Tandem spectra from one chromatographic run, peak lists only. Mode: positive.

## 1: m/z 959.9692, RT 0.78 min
{494.7199;0.073 573.7578;0.128 706.3466;0.145 727.6917;0.153 743.8336;0.254 870.6444;0.099 902.6394;0.051 959.9721;1.000}

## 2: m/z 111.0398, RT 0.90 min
{90.5249;1.000 98.5849;0.038 99.0112;0.279 99.5306;0.216}

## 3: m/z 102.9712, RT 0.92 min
{84.9594;0.221 97.0291;1.000 100.0326;0.281}

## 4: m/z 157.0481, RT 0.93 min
{107.9586;0.085 133.9761;0.289 138.9992;0.289 142.9812;0.282 157.0486;1.000}

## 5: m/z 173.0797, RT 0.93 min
{149.9409;0.284 151.0438;0.280 173.0801;1.000}

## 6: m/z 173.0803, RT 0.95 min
{96.9948;0.083 125.9706;0.182 139.0774;0.088 149.9416;0.096 153.0552;0.169 157.0405;0.156 173.0775;1.000}

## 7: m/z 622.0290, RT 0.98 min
{247.9312;0.023 289.9365;0.045 290.9567;0.056 327.9683;0.074 351.9595;0.110 354.9443;0.054 429.1215;0.043 438.3531;0.071 443.2045;0.053 480.4256;0.036 480.8803;0.032 528.7988;0.046 539.9962;0.023 542.8283;0.036 552.7734;0.063 558.0257;0.043 592.7707;0.069 622.0304;1.000}

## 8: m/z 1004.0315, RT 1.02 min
{817.6409;0.054 918.7131;0.055 922.0082;0.055 922.9980;0.036 927.4584;0.039 931.6138;0.074 943.9933;1.000 944.2142;0.039 944.9813;0.222 945.0209;0.252 946.0097;0.084 946.5136;0.027 946.9999;0.075}

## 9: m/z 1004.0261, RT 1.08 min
{135.0012;0.101 564.7110;0.046 693.0472;0.133 769.9717;0.040 800.6118;0.036 811.2197;0.072 830.7255;0.052 881.9825;0.038 943.9909;1.000 944.9915;0.185 945.8040;0.063 946.0054;0.055 951.0564;0.042}

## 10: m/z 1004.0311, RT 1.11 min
{84.0824;0.113 350.9676;0.071 531.9429;0.052 582.7301;0.059 623.7386;0.092 698.5951;0.036 751.7321;0.080 752.6536;0.103 832.7142;0.122 895.5485;0.087 902.0069;0.062 910.6029;0.062 917.9507;0.057 929.5782;0.093 943.9918;1.000 944.1691;0.029 944.5568;0.031 945.0094;0.217}

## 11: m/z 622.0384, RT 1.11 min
{227.9320;0.114 243.9364;0.128 247.9142;0.184 265.9471;0.076 267.9494;0.086 270.9279;0.124 287.9497;0.198 329.9658;0.237 332.8554;0.102 336.9597;0.107 351.9773;0.083 406.8643;0.133 455.9850;0.122 475.9953;0.075 479.9806;0.154 558.2933;0.125 576.7894;0.106 622.0295;1.000}

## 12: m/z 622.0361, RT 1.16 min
{249.9272;0.086 285.9475;0.093 291.9408;0.106 309.9506;0.075 329.2934;0.121 374.8328;0.100 376.8297;0.156 393.9669;0.116 410.8470;0.107 414.9677;0.115 415.9839;0.092 428.8026;0.101 493.7657;0.090 500.3325;0.075 540.0112;0.133 558.7653;0.077 602.0221;0.103 622.0308;1.000}

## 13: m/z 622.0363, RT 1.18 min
{227.9171;0.084 252.9352;0.132 269.9750;0.139 271.9491;0.137 291.9407;0.182 315.3419;0.189 315.8531;0.147 332.9561;0.084 349.9610;0.147 368.7592;0.140 446.8803;0.069 457.9826;0.117 502.7938;0.133 540.0128;0.112 558.0153;0.155 583.3237;0.100 602.8347;0.069 622.0288;1.000}

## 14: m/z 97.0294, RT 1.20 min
{96.9794;0.356 97.0098;1.000 97.0399;0.296}

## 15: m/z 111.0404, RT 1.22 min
{82.0188;0.135 90.5258;0.129 97.5286;0.115 98.5130;0.105 98.7166;0.043 99.5315;1.000 99.6748;0.042}

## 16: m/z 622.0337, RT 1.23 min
{268.9219;0.076 274.9392;0.078 288.9384;0.031 332.9293;0.074 342.3572;0.114 373.9601;0.125 392.2804;0.166 395.9769;0.125 399.8682;0.150 413.9795;0.094 414.9534;0.081 492.7561;0.155 494.0006;0.052 503.0932;0.103 540.0025;0.199 556.3693;0.119 622.0379;1.000}

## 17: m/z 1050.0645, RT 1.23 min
{129.0526;1.000 131.0624;0.046 654.6735;0.051 775.7260;0.099 790.7170;0.057 791.1260;0.081 871.2039;0.130 902.6913;0.036 922.0126;0.053 924.0092;0.045 943.9957;0.096 958.0004;0.038 1005.9937;0.179 1023.9556;0.051 1034.4546;0.045}

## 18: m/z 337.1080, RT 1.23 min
{256.9108;0.049 279.1585;0.286 299.9891;0.281 334.9239;0.203 335.1484;0.138 337.1064;1.000}

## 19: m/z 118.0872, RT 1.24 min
{118.0337;0.313 118.0886;1.000}

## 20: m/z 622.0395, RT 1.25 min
{270.9256;0.481 289.9488;0.566 329.9603;0.455 331.9613;1.000 332.9358;0.931 350.8776;0.328 356.9805;0.439 391.8287;0.153 392.8371;0.312 393.9650;0.788 447.8645;0.391 452.8574;0.354 455.9900;0.243 486.8039;0.233 497.4801;0.381 536.8283;0.391 538.7062;0.275 620.3335;0.259}

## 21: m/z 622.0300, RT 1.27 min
{132.8725;0.039 287.9552;0.099 333.9512;0.151 349.9782;0.123 350.9607;0.143 351.9566;0.216 353.9565;0.102 368.8779;0.048 374.2568;0.255 414.9709;0.114 443.7702;0.153 455.9865;0.203 477.9627;0.156 490.7896;0.114 540.0040;0.160 540.6270;0.138 549.7518;0.212 622.0381;1.000}

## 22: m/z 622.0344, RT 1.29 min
{227.9270;0.111 246.9149;0.127 250.9179;0.100 268.9253;0.149 311.9543;0.136 329.9641;0.124 334.8507;0.196 391.9738;0.091 415.9743;0.105 440.8112;0.086 475.9885;0.181 494.0324;0.106 502.8983;0.181 506.7904;0.114 540.0198;0.114 540.9826;0.090 545.7797;0.137 622.0316;1.000}

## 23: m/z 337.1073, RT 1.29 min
{251.1240;0.132 272.8782;0.159 274.8955;0.206 274.9358;0.116 277.0962;0.092 278.8811;0.118 283.0050;0.128 315.9414;0.049 317.2006;0.109 337.1092;1.000}

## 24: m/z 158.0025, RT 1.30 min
{133.9747;0.872 138.9984;0.667 139.0589;0.695 141.1400;0.475 142.9802;1.000}

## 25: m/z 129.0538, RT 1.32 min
{128.1048;0.255 129.0526;1.000}

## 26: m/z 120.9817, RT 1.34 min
{84.9607;1.000 88.0224;0.198 102.9709;0.605 120.9793;0.493}

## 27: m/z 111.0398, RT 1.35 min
{81.9363;0.342 88.0229;1.000}

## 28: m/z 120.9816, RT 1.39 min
{84.9610;1.000 97.0289;0.334 102.9701;0.334 103.9704;0.126 120.9803;0.453}

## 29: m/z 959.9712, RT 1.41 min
{705.7257;0.182 713.9525;0.063 713.9890;0.098 838.6520;0.033 855.1166;0.136 856.1553;0.094 858.0153;0.083 869.6918;0.120 902.9269;0.080 957.9907;0.095 958.0340;0.053 959.9688;1.000}

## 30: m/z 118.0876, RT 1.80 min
{118.0861;1.000}

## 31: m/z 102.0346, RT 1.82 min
{81.0169;0.405 88.0232;1.000 97.0308;0.381 100.0353;0.331}

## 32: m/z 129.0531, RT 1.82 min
{92.9592;0.212 111.0776;0.100 112.0455;0.165 116.9278;0.115 129.0520;1.000}

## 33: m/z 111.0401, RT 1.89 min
{88.0251;0.396 99.0130;0.227 100.0326;1.000 101.1114;0.113}

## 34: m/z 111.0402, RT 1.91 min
{79.0198;0.378 87.0041;0.314 97.0270;1.000 99.0153;0.542 100.0287;0.532}

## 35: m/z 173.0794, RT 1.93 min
{96.9969;0.139 150.0172;0.198 156.9728;0.225 173.0791;1.000}

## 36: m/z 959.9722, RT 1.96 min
{355.9561;0.109 513.8072;0.083 622.2414;0.092 622.6766;0.064 658.9447;0.065 719.2491;0.032 722.2747;0.043 771.6321;0.112 782.7495;0.084 787.9704;0.028 803.7458;0.081 808.7987;0.081 850.5959;0.069 909.6099;0.072 949.9579;0.033 957.9660;0.096 958.0231;0.075 959.9714;1.000}

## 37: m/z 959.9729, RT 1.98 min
{283.7340;0.026 395.9970;0.170 440.0834;0.095 537.9166;0.027 579.9523;0.053 675.7180;0.131 799.6941;0.062 864.0975;0.091 923.0242;0.112 949.9640;0.085 957.9704;0.060 958.0610;0.052 959.9714;1.000}

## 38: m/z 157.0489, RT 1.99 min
{84.9618;0.188 97.9580;0.330 102.9683;0.123 115.9683;0.171 142.9830;0.210 157.0473;1.000}

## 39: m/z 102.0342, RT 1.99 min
{84.9612;0.319 88.0236;1.000 97.0276;0.510}

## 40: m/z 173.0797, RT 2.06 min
{146.8797;0.066 149.9756;0.155 168.9509;0.125 168.9784;0.142 173.0778;1.000}

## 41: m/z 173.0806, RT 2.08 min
{114.0948;0.037 133.0980;0.120 133.9763;0.139 138.9559;0.076 150.0197;0.084 167.9503;0.058 173.0788;1.000}

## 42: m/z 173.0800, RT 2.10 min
{133.9817;0.125 156.1037;0.129 156.9730;0.092 173.0788;1.000}

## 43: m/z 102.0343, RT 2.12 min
{84.9523;0.147 88.0233;1.000 88.5235;0.227 88.6012;0.050 90.5253;0.246 99.5314;0.253}

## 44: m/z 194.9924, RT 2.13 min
{158.9764;0.197 176.9811;0.733 178.9751;0.282 179.0916;0.264 194.9929;1.000}

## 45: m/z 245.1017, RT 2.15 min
{119.8378;0.041 227.9390;0.156 245.1010;1.000}

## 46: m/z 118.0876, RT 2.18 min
{118.0324;0.262 118.0872;1.000}

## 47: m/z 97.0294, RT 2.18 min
{79.0060;1.000}

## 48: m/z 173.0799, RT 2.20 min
{96.9950;0.117 142.9884;0.205 155.1495;0.025 173.0798;1.000}

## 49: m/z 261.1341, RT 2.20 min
{161.9970;0.186 213.9236;0.054 239.9195;0.173 242.9366;0.151 249.0430;0.119 259.1182;0.130 261.1323;1.000}

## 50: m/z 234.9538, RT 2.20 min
{101.0565;0.305 194.9067;0.254 207.0515;0.287 211.9806;0.088 214.9518;0.331 216.9427;0.206 225.0671;0.327 234.9501;1.000}

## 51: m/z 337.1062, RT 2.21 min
{231.1556;0.171 243.1754;0.196 267.0760;0.124 279.1346;0.202 300.8978;0.082 335.1703;0.099 337.1038;1.000}

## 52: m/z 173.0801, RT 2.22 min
{124.9766;0.390 133.9761;0.167 140.1700;0.062 151.1213;0.215 173.0786;1.000}

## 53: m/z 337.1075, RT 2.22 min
{215.1108;0.153 241.8829;0.153 246.8912;0.147 260.9083;0.177 272.8358;0.163 307.9565;0.147 318.9116;0.271 335.1939;0.108 337.1029;1.000}

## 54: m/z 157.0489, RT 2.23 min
{84.9551;0.194 102.9708;0.205 115.9660;0.262 129.9728;0.132 133.9785;0.281 134.9388;0.147 157.0463;1.000}

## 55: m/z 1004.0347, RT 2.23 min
{570.6824;0.052 618.7230;0.072 701.6592;0.076 717.9484;0.056 722.6612;0.060 790.9965;0.060 828.7003;0.048 875.9545;0.076 911.9771;0.032 922.0048;0.053 922.0616;0.032 928.0886;0.050 943.6494;0.116 943.9929;1.000 944.3554;0.038 945.0115;0.199 945.9944;0.139}

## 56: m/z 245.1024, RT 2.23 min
{196.9939;0.063 206.9261;0.036 217.0626;0.092 227.9552;0.094 228.0160;0.109 245.1018;1.000}

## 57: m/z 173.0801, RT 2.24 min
{110.0081;0.124 132.0029;0.223 136.9630;0.148 163.9628;0.192 173.0786;1.000}

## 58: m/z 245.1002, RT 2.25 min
{147.1115;0.180 200.9474;0.184 218.9296;0.124 245.1019;1.000}

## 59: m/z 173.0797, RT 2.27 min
{156.9583;0.273 173.0784;1.000}

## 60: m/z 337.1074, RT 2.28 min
{224.8707;0.131 254.8760;0.117 256.8929;0.167 272.8873;0.031 276.3146;0.023 279.0514;0.037 310.9177;0.105 317.1929;0.099 319.9142;0.087 320.8886;0.081 323.8850;0.165 330.9361;0.133 335.2124;0.117 337.1044;1.000}

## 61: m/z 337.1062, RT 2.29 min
{120.9787;0.117 191.0722;0.055 201.0741;0.146 258.8788;0.097 272.9247;0.087 302.8928;0.124 320.9017;0.085 337.1032;1.000}

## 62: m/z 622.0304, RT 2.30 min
{183.0150;0.104 227.9361;0.124 247.9314;0.124 254.9257;0.110 265.9502;0.123 269.9490;0.175 274.9241;0.084 310.9359;0.084 331.9538;0.095 393.9643;0.171 406.4061;0.124 410.8322;0.115 482.8702;0.096 497.3186;0.095 538.2676;0.081 539.9999;0.078 591.0406;0.123 622.0316;1.000}

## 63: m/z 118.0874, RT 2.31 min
{114.0050;0.134 118.0855;1.000}

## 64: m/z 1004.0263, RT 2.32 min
{368.8442;0.113 401.8043;0.055 733.9392;0.062 832.8669;0.108 873.5490;0.079 874.9651;0.156 902.0020;0.031 904.1053;0.122 922.0206;0.197 943.9987;1.000 944.9315;0.048 944.9953;0.420 946.0280;0.095 956.0065;0.094}

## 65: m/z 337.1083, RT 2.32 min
{254.8819;0.782 269.0236;0.770 272.8822;0.422 291.8960;0.466 295.2029;0.516 308.9012;1.000 329.8809;0.609 335.2976;0.398}

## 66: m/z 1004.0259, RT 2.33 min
{83.0228;0.164 84.9127;0.074 472.3434;0.043 579.7000;0.109 692.6850;0.100 757.6600;0.097 764.1747;0.079 796.6827;0.137 838.1808;0.153 931.0900;0.047 943.9940;1.000 944.8795;0.143 945.0011;0.236 945.8773;0.071 945.9683;0.134 946.2263;0.052 986.9349;0.087 993.7112;0.053}

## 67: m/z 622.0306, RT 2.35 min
{210.9191;0.116 271.9237;0.104 329.9560;0.082 331.2204;0.156 331.9528;0.165 349.9608;0.125 352.9646;0.082 359.8654;0.107 411.8176;0.128 462.8360;0.153 477.9870;0.169 478.9917;0.090 479.7978;0.129 494.0145;0.072 510.7784;0.068 554.8008;0.112 558.0187;0.115 622.0344;1.000}

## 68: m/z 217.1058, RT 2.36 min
{105.0351;0.250 106.0342;0.202 199.9714;0.172 200.9227;0.149 217.1029;1.000}

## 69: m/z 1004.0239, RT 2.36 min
{84.0809;0.119 303.8968;0.093 413.9423;0.072 644.6456;0.082 712.8477;0.103 804.1302;0.081 809.8925;0.078 827.6838;0.058 833.6752;0.089 834.0877;0.131 850.9894;0.134 851.6602;0.104 911.0006;0.032 943.9294;0.031 943.9936;1.000 944.1161;0.088 944.9853;0.235 945.9944;0.076}

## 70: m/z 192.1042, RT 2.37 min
{166.9455;0.031 172.9548;0.115 174.9766;0.101 175.0528;0.110 175.0947;0.131 181.0387;0.124 183.0180;0.164 192.1023;1.000}

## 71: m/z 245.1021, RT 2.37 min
{218.0744;0.148 226.2278;0.125 245.1010;1.000}

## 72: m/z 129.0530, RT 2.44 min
{93.2646;0.129 115.5019;0.728 129.0528;1.000}

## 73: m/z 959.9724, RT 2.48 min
{305.8494;0.101 457.5032;0.098 507.5124;0.098 545.9523;0.086 572.2870;0.090 580.7833;0.074 611.7079;0.054 628.1389;0.064 657.9805;0.103 735.8090;0.048 774.6387;0.060 791.0042;0.052 824.0489;0.072 864.8282;0.039 902.0208;0.151 921.9988;0.068 950.5010;0.119 959.9705;1.000}

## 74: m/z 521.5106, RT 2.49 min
{258.9579;0.131 331.2221;0.270 364.8625;0.264 391.3043;0.318 409.8264;0.224 416.7989;0.134 439.8423;0.173 451.4906;0.381 456.8072;0.088 463.9977;0.310 472.7983;0.199 485.1488;0.142 498.4897;0.858 507.4927;1.000 508.2381;0.332 508.5060;0.227 510.8731;0.094 516.5132;0.239}

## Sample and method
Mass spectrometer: maXis
Run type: blank
Method: C18 reverse phase, ESI positive, maXis
Data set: Shiseido skin samples
